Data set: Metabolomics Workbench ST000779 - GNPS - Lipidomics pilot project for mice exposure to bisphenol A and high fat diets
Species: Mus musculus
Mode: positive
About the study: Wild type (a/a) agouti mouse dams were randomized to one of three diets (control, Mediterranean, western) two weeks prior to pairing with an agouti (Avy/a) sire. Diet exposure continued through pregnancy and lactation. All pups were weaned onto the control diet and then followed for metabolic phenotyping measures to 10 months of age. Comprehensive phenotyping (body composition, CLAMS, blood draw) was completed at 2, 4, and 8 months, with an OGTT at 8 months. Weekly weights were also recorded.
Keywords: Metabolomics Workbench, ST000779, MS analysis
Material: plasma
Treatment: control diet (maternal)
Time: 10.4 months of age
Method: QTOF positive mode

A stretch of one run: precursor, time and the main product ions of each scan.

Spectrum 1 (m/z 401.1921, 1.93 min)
401.1979=1.00 | 319.1937=0.25 | 383.3168=0.16 | 337.2041=0.12 | 359.1880=0.03 | 327.2911=0.03 | 289.0667=0.02 | 360.2232=0.02 | 383.3445=0.02 | 281.2887=0.01 | 207.0749=0.01 | 301.1432=0.01 | 337.2263=0.01 | 309.2755=0.01 | 269.0131=0.01 | 267.1550=0.01 | 59.0630=0.01 | 341.2173=0.01 | 303.1808=0.01 | 149.0265=0.01 | 273.2596=0.01

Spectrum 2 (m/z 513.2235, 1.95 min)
482.3618=1.00 | 513.2242=0.63 | 184.0722=0.21 | 495.3527=0.10 | 186.0776=0.09 | 185.0768=0.07 | 319.1942=0.07 | 250.9936=0.05 | 232.9826=0.05 | 269.0052=0.04 | 337.2063=0.03 | 187.0807=0.02

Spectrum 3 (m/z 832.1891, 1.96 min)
832.1891=1.00 | 614.4838=0.48 | 656.1702=0.17 | 415.2546=0.11 | 614.1813=0.07 | 638.1598=0.06 | 594.1705=0.04 | 521.1406=0.03 | 532.3375=0.03 | 597.4585=0.02 | 555.1707=0.02 | 626.1608=0.01 | 473.2657=0.01 | 612.1805=0.01

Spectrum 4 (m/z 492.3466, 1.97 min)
492.3464=1.00 | 336.3257=0.25 | 319.2914=0.18 | 475.2997=0.06 | 301.2864=0.05 | 151.0960=0.04 | 163.0155=0.04 | 235.2102=0.04 | 336.2486=0.03 | 221.2292=0.03 | 433.2702=0.03 | 166.0598=0.03 | 475.3795=0.02 | 86.0966=0.02 | 161.1360=0.02 | 251.1994=0.02 | 198.1874=0.02 | 419.2331=0.02 | 363.1726=0.01 | 165.1241=0.01 | 257.2506=0.01 | 163.1111=0.01

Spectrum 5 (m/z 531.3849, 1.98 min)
184.0743=1.00 | 531.3878=0.62 | 510.3588=0.43 | 492.3481=0.25 | 327.2931=0.14 | 433.2733=0.04 | 166.0648=0.03 | 258.1091=0.02

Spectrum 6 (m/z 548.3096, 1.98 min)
184.0739=1.00 | 531.3899=0.68 | 530.3618=0.39 | 104.1078=0.19 | 510.3584=0.15 | 492.3471=0.10 | 489.2387=0.09 | 531.2777=0.06 | 546.6437=0.05 | 492.2777=0.03 | 365.3080=0.03 | 327.2943=0.03

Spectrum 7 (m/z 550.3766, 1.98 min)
548.3735=1.00 | 184.0733=0.30 | 550.3797=0.27 | 530.3635=0.11 | 548.3134=0.08 | 531.3885=0.05 | 489.2372=0.03

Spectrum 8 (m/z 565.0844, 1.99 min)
371.0540=1.00 | 548.3709=0.92 | 550.3780=0.40 | 195.0355=0.23 | 329.0071=0.11 | 184.0728=0.11 | 530.3634=0.10 | 548.3103=0.09 | 550.3116=0.08 | 565.0832=0.07 | 531.3842=0.04 | 532.3672=0.03 | 310.9980=0.03 | 268.9487=0.03 | 353.0413=0.03

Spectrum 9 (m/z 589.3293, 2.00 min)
575.4139=1.00 | 570.4586=0.50 | 371.2280=0.16 | 589.3242=0.12 | 570.3577=0.09 | 511.2773=0.06 | 510.3591=0.06 | 395.0704=0.04 | 553.4333=0.04 | 59.0630=0.03 | 570.1884=0.03 | 512.3624=0.02

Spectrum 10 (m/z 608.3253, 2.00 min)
608.3239=1.00 | 575.4124=0.24 | 570.4566=0.17 | 548.3016=0.08 | 589.3270=0.07 | 492.2773=0.05 | 104.1077=0.03 | 433.2043=0.03 | 371.2281=0.03 | 489.2283=0.02 | 463.2100=0.02 | 162.9471=0.01 | 395.0726=0.01 | 445.2043=0.01 | 553.4447=0.01 | 511.2699=0.01 | 606.3941=0.01 | 570.3596=0.01 | 389.1784=0.01 | 589.4222=0.01 | 236.9849=0.01 | 492.3048=0.01

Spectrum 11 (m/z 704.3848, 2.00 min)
510.3561=1.00 | 608.3244=0.32 | 704.3857=0.18 | 184.0730=0.08 | 492.3452=0.05 | 575.4149=0.05 | 548.3022=0.04 | 492.2778=0.03 | 570.4614=0.03

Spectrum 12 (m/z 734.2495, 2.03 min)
616.1772=1.00 | 526.4318=0.46 | 327.2023=0.21 | 674.2319=0.21 | 734.2548=0.07 | 509.4065=0.04

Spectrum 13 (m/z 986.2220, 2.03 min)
792.1972=1.00 | 616.1779=0.43 | 986.2261=0.23 | 674.2276=0.06 | 598.1675=0.04 | 526.4309=0.03 | 734.2507=0.02

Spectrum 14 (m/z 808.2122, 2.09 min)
808.2104=1.00 | 614.1811=0.95 | 352.3223=0.10 | 335.2947=0.08 | 616.1774=0.02 | 555.1659=0.02

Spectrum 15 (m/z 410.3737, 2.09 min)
59.0635=1.00 | 369.2106=0.43 | 410.3740=0.38 | 149.0236=0.26 | 217.0179=0.03 | 167.0441=0.02 | 71.0915=0.02

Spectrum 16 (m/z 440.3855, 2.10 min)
369.2108=1.00 | 440.3834=0.97 | 239.1478=0.82 | 241.1541=0.71 | 240.1528=0.65 | 410.3757=0.58 | 423.3570=0.43 | 421.3574=0.24 | 410.2296=0.23 | 421.2228=0.17 | 89.0611=0.16 | 405.2710=0.12 | 179.1192=0.12 | 135.0897=0.08 | 420.9728=0.08 | 421.3313=0.07 | 133.0835=0.07 | 177.1082=0.06 | 423.3765=0.06 | 387.3392=0.06 | 134.0881=0.06 | 374.3002=0.06

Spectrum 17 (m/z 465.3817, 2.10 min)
440.3838=1.00 | 241.1541=0.75 | 423.3610=0.66 | 369.2110=0.62 | 239.1496=0.62 | 240.1532=0.61 | 410.3762=0.47 | 283.1758=0.21 | 465.3776=0.14 | 421.3488=0.14 | 405.2831=0.11 | 293.3026=0.10 | 393.2330=0.09 | 410.2091=0.08 | 195.1215=0.08 | 195.0368=0.07 | 421.3681=0.07 | 179.1399=0.06 | 237.0829=0.06 | 410.3305=0.05 | 301.0477=0.05 | 421.2449=0.05

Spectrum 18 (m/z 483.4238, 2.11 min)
283.1755=1.00 | 284.1791=0.90 | 466.3810=0.50 | 177.1116=0.15 | 133.0854=0.10 | 89.0606=0.10 | 178.1155=0.08 | 440.3859=0.06 | 239.1503=0.05 | 423.3592=0.04 | 240.1523=0.04 | 134.0893=0.04 | 465.3123=0.04 | 195.1221=0.03 | 369.2149=0.02 | 90.0639=0.02 | 410.3752=0.02 | 196.1267=0.02

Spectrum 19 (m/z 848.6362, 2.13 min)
630.3798=1.00 | 848.6304=0.60 | 531.2750=0.27 | 635.3834=0.06 | 397.2012=0.04 | 263.1276=0.04 | 411.1796=0.02

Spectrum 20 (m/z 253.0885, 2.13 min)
195.0355=1.00 | 59.0631=0.81 | 116.9678=0.59 | 88.9368=0.04 | 253.0861=0.04 | 134.9792=0.03 | 152.9904=0.03

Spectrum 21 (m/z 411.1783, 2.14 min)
217.0174=1.00 | 397.1998=0.37 | 133.0650=0.12 | 263.1265=0.11 | 411.1795=0.08 | 195.0350=0.04 | 59.0643=0.02

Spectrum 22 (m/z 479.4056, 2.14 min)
217.0173=1.00 | 479.4044=0.19 | 397.2028=0.17 | 411.0477=0.17 | 411.1788=0.12 | 59.0636=0.09 | 263.1296=0.08 | 397.2303=0.06 | 195.0350=0.05 | 411.3719=0.03 | 411.2076=0.03 | 269.0108=0.02 | 199.1102=0.02 | 314.2035=0.02

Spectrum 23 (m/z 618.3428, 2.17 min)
589.3283=1.00 | 618.3442=0.51 | 592.3428=0.16 | 531.2784=0.14 | 559.1707=0.07 | 88.0771=0.04 | 263.1302=0.03 | 397.2024=0.03 | 119.0864=0.02

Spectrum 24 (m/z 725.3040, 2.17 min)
195.0365=1.00 | 725.3067=0.51 | 618.1840=0.35 | 589.3300=0.25 | 618.3461=0.17 | 531.2759=0.08 | 559.1754=0.05 | 592.3434=0.04

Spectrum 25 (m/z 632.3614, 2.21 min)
569.2313=1.00 | 399.3099=0.80 | 547.3569=0.67 | 569.4206=0.31 | 569.3421=0.21 | 533.2817=0.20 | 509.1841=0.16 | 488.2832=0.15 | 511.3581=0.11 | 573.1637=0.10 | 591.3895=0.09 | 570.1769=0.08 | 532.2805=0.08 | 574.3874=0.06 | 184.0727=0.06 | 574.4240=0.05 | 468.1564=0.05 | 614.1529=0.05 | 615.1865=0.05 | 542.1405=0.05 | 453.1213=0.05 | 342.3118=0.05

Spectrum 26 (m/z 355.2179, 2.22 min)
313.2044=1.00 | 295.1944=0.88 | 263.2379=0.84 | 337.2730=0.54 | 245.2252=0.49 | 355.2162=0.22 | 331.2127=0.15 | 175.1470=0.11 | 161.1325=0.09 | 81.0715=0.08 | 263.1361=0.08 | 133.1046=0.05 | 135.1167=0.05 | 165.1623=0.05 | 163.1479=0.04 | 67.0563=0.04 | 147.1151=0.04 | 121.1015=0.04 | 149.1339=0.04 | 151.1500=0.04 | 179.1785=0.04 | 95.0873=0.04

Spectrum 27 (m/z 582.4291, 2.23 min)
546.3552=1.00 | 524.3718=0.98 | 487.2808=0.54 | 184.0736=0.42 | 341.3065=0.29 | 582.4250=0.09 | 146.9816=0.05 | 506.3598=0.03

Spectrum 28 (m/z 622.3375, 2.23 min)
524.3713=1.00 | 622.3416=0.55 | 546.3534=0.39 | 184.0726=0.38 | 487.2791=0.22 | 582.4257=0.07 | 341.3045=0.07 | 506.3617=0.06 | 562.3185=0.05 | 506.2916=0.03

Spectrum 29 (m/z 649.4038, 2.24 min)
622.3404=1.00 | 524.3707=0.78 | 649.4049=0.67 | 546.3534=0.39 | 487.2794=0.17 | 319.1959=0.11 | 506.2958=0.11 | 184.0739=0.10 | 562.3184=0.10 | 582.4278=0.09 | 604.0376=0.08 | 393.2352=0.07 | 447.2170=0.07 | 341.3048=0.06 | 445.0330=0.05 | 622.4180=0.05 | 503.2391=0.05 | 506.3633=0.05 | 477.2310=0.05 | 446.0279=0.04 | 622.4573=0.03 | 341.2333=0.03

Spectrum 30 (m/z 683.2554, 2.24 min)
683.2542=1.00 | 427.0121=0.60 | 649.4051=0.55 | 445.0239=0.52 | 622.3412=0.35 | 524.3710=0.25 | 649.4744=0.13 | 546.3531=0.12 | 319.1946=0.08 | 324.9074=0.06 | 487.2801=0.05 | 393.2372=0.05 | 337.2043=0.05 | 342.9181=0.05 | 506.2950=0.04 | 562.3140=0.04 | 232.9820=0.03 | 582.4030=0.02 | 503.2431=0.02 | 463.0295=0.02 | 447.2127=0.02 | 547.3636=0.02

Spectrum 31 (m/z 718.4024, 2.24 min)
716.5545=1.00 | 524.3718=0.60 | 184.0728=0.20 | 503.3083=0.19 | 718.3990=0.14 | 683.2503=0.11 | 445.0237=0.09 | 649.4122=0.03 | 699.5270=0.03 | 546.3568=0.03 | 622.3458=0.03 | 506.3535=0.02 | 427.0098=0.02

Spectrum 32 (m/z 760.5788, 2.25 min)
760.5793=1.00 | 524.3716=0.57 | 716.5542=0.50 | 184.0733=0.17 | 718.5565=0.14 | 718.4094=0.11 | 503.3040=0.08 | 547.3311=0.08 | 683.2518=0.06 | 445.0206=0.04 | 743.5510=0.03 | 506.3634=0.02 | 177.1115=0.02 | 265.1671=0.01 | 622.3372=0.01 | 505.3117=0.01 | 133.0861=0.01 | 415.2518=0.01

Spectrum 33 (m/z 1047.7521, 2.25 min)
760.5814=1.00 | 524.3721=0.28 | 716.5467=0.19 | 547.3310=0.10 | 184.0735=0.07 | 743.5581=0.06 | 718.5661=0.05 | 760.4357=0.05 | 718.3958=0.04 | 503.3098=0.04 | 760.4815=0.03 | 649.4264=0.03 | 760.6356=0.03

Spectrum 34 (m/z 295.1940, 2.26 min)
295.1951=1.00 | 217.0181=0.82 | 195.0356=0.28 | 237.0832=0.27 | 196.0403=0.04 | 116.9686=0.03 | 56.9680=0.03 | 71.9555=0.02 | 243.1242=0.02 | 101.1079=0.02

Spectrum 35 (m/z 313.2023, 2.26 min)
313.2066=1.00 | 295.1952=0.28 | 217.0183=0.19 | 195.0369=0.12 | 237.0854=0.09 | 149.0234=0.06 | 91.0546=0.03 | 243.1306=0.02 | 187.0576=0.01 | 295.1543=0.01 | 205.0864=0.01 | 196.0417=0.01 | 275.0600=0.01 | 251.1270=0.01 | 215.1039=0.01 | 279.1609=0.01

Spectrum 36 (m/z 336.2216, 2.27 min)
313.2067=1.00 | 295.1963=0.46 | 331.2182=0.15 | 217.0199=0.08 | 237.0831=0.06 | 195.0353=0.04 | 149.0232=0.03 | 312.2221=0.02 | 253.1668=0.02 | 313.1430=0.02

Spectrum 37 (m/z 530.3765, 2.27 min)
428.3763=1.00 | 489.2251=0.42 | 530.3799=0.22 | 383.2014=0.14 | 313.2072=0.07 | 471.3033=0.06 | 232.9820=0.06 | 369.3008=0.05 | 250.9935=0.04 | 507.2309=0.02 | 269.0067=0.02 | 428.3287=0.02

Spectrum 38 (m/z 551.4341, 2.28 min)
428.3748=1.00 | 489.2246=0.68 | 530.3842=0.37 | 184.0726=0.21 | 471.3066=0.18 | 383.2029=0.12 | 250.9955=0.10 | 269.0033=0.09 | 313.2060=0.08 | 295.1952=0.07 | 534.2910=0.07 | 341.3079=0.06 | 185.0788=0.06 | 507.2440=0.05 | 551.4327=0.04 | 347.3182=0.04 | 491.2254=0.03 | 232.9801=0.03 | 533.3798=0.03 | 369.2985=0.02

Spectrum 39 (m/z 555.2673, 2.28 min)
555.2734=1.00 | 428.3734=0.89 | 489.2258=0.88 | 551.3932=0.52 | 184.0730=0.38 | 530.3789=0.35 | 471.3080=0.22 | 313.2063=0.22 | 383.2056=0.15 | 269.0031=0.14 | 185.0758=0.11 | 491.2292=0.10 | 295.1967=0.06 | 497.2879=0.06 | 495.2356=0.05 | 530.4201=0.05 | 341.3040=0.05 | 490.2206=0.05 | 551.3461=0.05 | 347.3065=0.04 | 497.2784=0.04 | 454.1927=0.04

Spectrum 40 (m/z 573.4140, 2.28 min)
555.2721=1.00 | 573.4194=0.65 | 428.3755=0.49 | 489.2239=0.41 | 551.3842=0.30 | 530.3814=0.24 | 313.2090=0.12 | 471.3061=0.11 | 495.2371=0.10 | 491.2343=0.09 | 195.0357=0.09 | 184.0742=0.09 | 497.2838=0.09 | 551.4214=0.07 | 383.2042=0.07 | 551.2800=0.05 | 514.2982=0.05 | 513.2354=0.05 | 269.0010=0.04 | 146.9825=0.04 | 513.2067=0.04 | 534.2982=0.04

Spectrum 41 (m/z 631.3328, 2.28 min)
573.4138=1.00 | 555.2676=0.96 | 546.3528=0.90 | 631.3333=0.55 | 428.3757=0.48 | 489.2219=0.40 | 551.3893=0.32 | 487.2840=0.25 | 573.3785=0.17 | 530.3746=0.15 | 195.0349=0.14 | 471.3021=0.13 | 471.1898=0.12 | 614.1996=0.12 | 453.1827=0.11 | 490.2130=0.10 | 514.3217=0.10 | 555.3978=0.10 | 417.2549=0.10 | 454.1967=0.10 | 532.2862=0.09 | 591.4125=0.09

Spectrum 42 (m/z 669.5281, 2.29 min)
669.5303=1.00 | 546.3516=0.68 | 555.2728=0.49 | 573.4175=0.36 | 487.2780=0.32 | 631.3314=0.30 | 631.3698=0.26 | 428.3737=0.25 | 631.5018=0.25 | 573.3784=0.16 | 551.4026=0.15 | 489.2248=0.14 | 631.5349=0.12 | 195.0356=0.10 | 630.5054=0.10 | 631.4239=0.09 | 631.1588=0.09 | 530.3735=0.09 | 530.3904=0.08 | 511.2005=0.08 | 513.2149=0.06 | 631.2401=0.06

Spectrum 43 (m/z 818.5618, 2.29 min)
818.5609=1.00 | 617.1809=0.66 | 677.4843=0.18 | 616.1779=0.07 | 558.1655=0.04 | 562.3171=0.03 | 669.5272=0.03 | 506.2961=0.03 | 546.3533=0.02 | 555.2709=0.02 | 573.4240=0.02 | 619.1837=0.02

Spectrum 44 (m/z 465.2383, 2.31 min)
465.2351=1.00 | 420.1777=0.47 | 235.1472=0.12 | 331.1497=0.08 | 316.1150=0.07 | 220.1256=0.07 | 88.0229=0.04 | 225.0634=0.03 | 251.1439=0.02 | 195.0340=0.02 | 223.1461=0.02 | 345.2121=0.02 | 313.1353=0.01 | 405.1978=0.01 | 382.1682=0.01 | 382.2296=0.01 | 311.2884=0.01 | 447.3727=0.01

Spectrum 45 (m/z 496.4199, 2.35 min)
341.3053=1.00 | 184.0733=0.59 | 283.1747=0.28 | 482.3284=0.15 | 104.1110=0.12 | 496.4186=0.10 | 465.3792=0.09 | 482.3109=0.09 | 447.2848=0.09 | 478.3385=0.08 | 482.4174=0.07 | 177.1120=0.06 | 482.3479=0.05 | 267.2704=0.04 | 464.3066=0.04 | 89.0588=0.04 | 310.3070=0.03 | 340.2433=0.03 | 285.2762=0.03 | 482.2718=0.03 | 479.4075=0.03 | 313.2771=0.02

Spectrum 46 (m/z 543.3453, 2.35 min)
543.3453=1.00 | 506.3613=0.54 | 496.3412=0.44 | 341.3058=0.30 | 104.1085=0.27 | 184.0736=0.11 | 506.2924=0.10 | 482.3233=0.08 | 459.2195=0.08 | 477.2298=0.08 | 162.9464=0.06 | 447.2913=0.06 | 513.8090=0.05 | 447.2184=0.05 | 503.2480=0.05 | 496.4182=0.05 | 240.1009=0.05 | 283.1758=0.04 | 478.3300=0.04 | 323.2266=0.03 | 316.9510=0.03 | 86.0984=0.03

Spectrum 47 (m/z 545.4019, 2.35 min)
545.4032=1.00 | 543.3441=0.84 | 506.3608=0.14 | 513.8068=0.05 | 506.2941=0.04 | 477.2278=0.03 | 184.0739=0.03 | 341.3043=0.03 | 541.6264=0.02 | 104.1069=0.02 | 447.2209=0.02

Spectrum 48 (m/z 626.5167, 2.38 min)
543.3464=1.00 | 589.4292=0.49 | 566.3055=0.36 | 525.3774=0.34 | 524.3689=0.20 | 554.3370=0.15 | 481.2355=0.14 | 104.1080=0.12 | 624.3594=0.11 | 487.2720=0.10 | 448.2162=0.09 | 463.2112=0.09 | 509.2880=0.09 | 563.3259=0.08 | 526.3879=0.07 | 545.3481=0.07 | 550.8301=0.06 | 542.2377=0.06 | 513.8215=0.06 | 510.3040=0.06 | 507.2319=0.06 | 184.0698=0.06

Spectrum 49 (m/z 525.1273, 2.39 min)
184.0739=1.00 | 507.3652=0.71 | 185.0767=0.31 | 104.1082=0.23 | 506.3625=0.13 | 342.3102=0.11 | 105.1116=0.08 | 258.1114=0.05 | 86.0984=0.05 | 448.2910=0.05 | 125.0009=0.04 | 341.3061=0.04 | 166.0633=0.04

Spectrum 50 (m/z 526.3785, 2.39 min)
526.3781=1.00 | 184.0743=0.36 | 508.3687=0.19 | 185.0772=0.15 | 186.0784=0.08 | 104.1083=0.07 | 105.1115=0.03 | 524.7201=0.03 | 507.3665=0.02 | 343.3123=0.02 | 342.3097=0.02 | 86.0983=0.01 | 506.3627=0.01 | 449.2946=0.01 | 125.0006=0.01 | 341.3055=0.01 | 166.0634=0.01

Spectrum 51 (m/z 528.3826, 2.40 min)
526.3784=1.00 | 184.0735=0.47 | 528.3827=0.36 | 508.3660=0.24 | 185.0768=0.22 | 186.0783=0.17 | 343.3116=0.04 | 510.3724=0.02

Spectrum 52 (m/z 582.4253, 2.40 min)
524.3716=1.00 | 184.0741=0.11 | 582.4255=0.10 | 540.4487=0.07 | 506.3616=0.07 | 327.2036=0.03 | 104.1085=0.02

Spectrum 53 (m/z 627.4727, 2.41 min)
627.4729=1.00 | 622.3405=0.25 | 524.3721=0.14 | 104.1081=0.13 | 506.2961=0.03 | 562.3206=0.03 | 477.2294=0.01 | 506.3604=0.01 | 447.2224=0.01 | 503.2479=0.01 | 184.0721=0.01 | 625.4851=0.01 | 622.4216=0.01

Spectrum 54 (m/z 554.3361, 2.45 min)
527.3832=1.00 | 529.3826=0.68 | 470.3083=0.20 | 496.3431=0.15 | 262.0819=0.11 | 104.1084=0.11 | 371.1046=0.10 | 528.3859=0.10 | 509.3704=0.09 | 203.0069=0.09 | 184.0748=0.07 | 355.0722=0.05 | 511.3831=0.05 | 341.3014=0.04 | 186.0795=0.04 | 529.2246=0.03 | 506.2934=0.03 | 487.2857=0.03 | 447.2235=0.03 | 162.9493=0.03 | 477.2329=0.03 | 506.3663=0.03

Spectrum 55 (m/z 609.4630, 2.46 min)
609.4605=1.00 | 551.3926=0.52 | 184.0740=0.10 | 86.0984=0.08 | 538.3857=0.06 | 550.3900=0.05 | 415.2099=0.05 | 527.3822=0.05 | 605.1964=0.04 | 496.3400=0.04 | 533.3832=0.03 | 554.3959=0.03 | 529.3806=0.03 | 327.2275=0.03 | 562.3240=0.02 | 185.0767=0.02 | 554.3418=0.02 | 549.6693=0.02 | 355.0726=0.02 | 371.1045=0.02 | 561.1694=0.02 | 198.0885=0.01

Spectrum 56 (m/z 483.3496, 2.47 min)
342.3098=1.00 | 465.3176=0.35 | 341.3058=0.12 | 311.3152=0.08 | 422.2756=0.07

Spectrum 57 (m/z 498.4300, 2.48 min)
483.3281=1.00 | 342.3098=0.69 | 498.4280=0.45 | 465.3181=0.25 | 284.1801=0.14 | 285.1811=0.14 | 481.4012=0.09 | 341.3051=0.09 | 283.1765=0.08 | 311.3125=0.07 | 422.2779=0.06 | 177.1112=0.03 | 310.3114=0.02

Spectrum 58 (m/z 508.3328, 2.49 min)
498.4258=1.00 | 367.3223=0.71 | 483.3304=0.55 | 342.3100=0.35 | 284.1800=0.27 | 285.1805=0.25 | 508.3376=0.24 | 481.3989=0.20 | 283.1752=0.15 | 465.3185=0.14 | 498.3492=0.11 | 491.2945=0.10 | 498.3292=0.05 | 498.2802=0.05 | 498.1528=0.04 | 435.2332=0.03 | 311.3159=0.03 | 498.3737=0.03 | 314.1503=0.03 | 336.3258=0.03 | 177.1143=0.03 | 496.8590=0.03

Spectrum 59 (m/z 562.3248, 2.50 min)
487.2816=1.00 | 562.3270=0.87 | 546.3536=0.85 | 503.2548=0.12 | 341.3071=0.11 | 506.2944=0.03 | 443.2559=0.02 | 104.1077=0.02

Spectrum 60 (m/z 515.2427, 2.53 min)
504.3083=1.00 | 501.3800=0.95 | 461.2641=0.72 | 496.4206=0.65 | 515.2388=0.50 | 341.3083=0.20 | 283.1767=0.19 | 443.2534=0.17 | 479.3898=0.14 | 232.9830=0.13 | 482.3246=0.11 | 504.2373=0.07 | 496.3709=0.06 | 250.9953=0.06 | 496.3400=0.05 | 499.8016=0.04 | 504.4044=0.03 | 504.4543=0.03 | 486.2929=0.03 | 321.2007=0.03 | 174.1290=0.03 | 195.0376=0.02

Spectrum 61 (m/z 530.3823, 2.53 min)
501.3781=1.00 | 504.3060=0.97 | 515.2372=0.95 | 461.2635=0.93 | 530.3770=0.71 | 496.4212=0.65 | 471.3026=0.33 | 341.3071=0.19 | 269.0070=0.18 | 479.3939=0.17 | 496.3385=0.16 | 443.2515=0.11 | 482.3205=0.10 | 250.9952=0.10 | 283.1735=0.09 | 502.7211=0.07 | 232.9825=0.06 | 504.3878=0.04 | 287.0091=0.04 | 479.4168=0.03 | 478.3346=0.03 | 427.2859=0.03

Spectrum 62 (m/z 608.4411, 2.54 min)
572.3704=1.00 | 550.3887=0.87 | 513.2938=0.54 | 532.3779=0.08 | 184.0733=0.07 | 367.3220=0.05 | 608.4454=0.03

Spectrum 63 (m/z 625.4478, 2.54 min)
550.3861=1.00 | 572.3685=0.92 | 513.2968=0.43 | 184.0734=0.11 | 532.3755=0.11 | 608.4326=0.06 | 608.3825=0.06 | 625.4503=0.05 | 367.3247=0.03 | 499.1635=0.02 | 104.1084=0.02
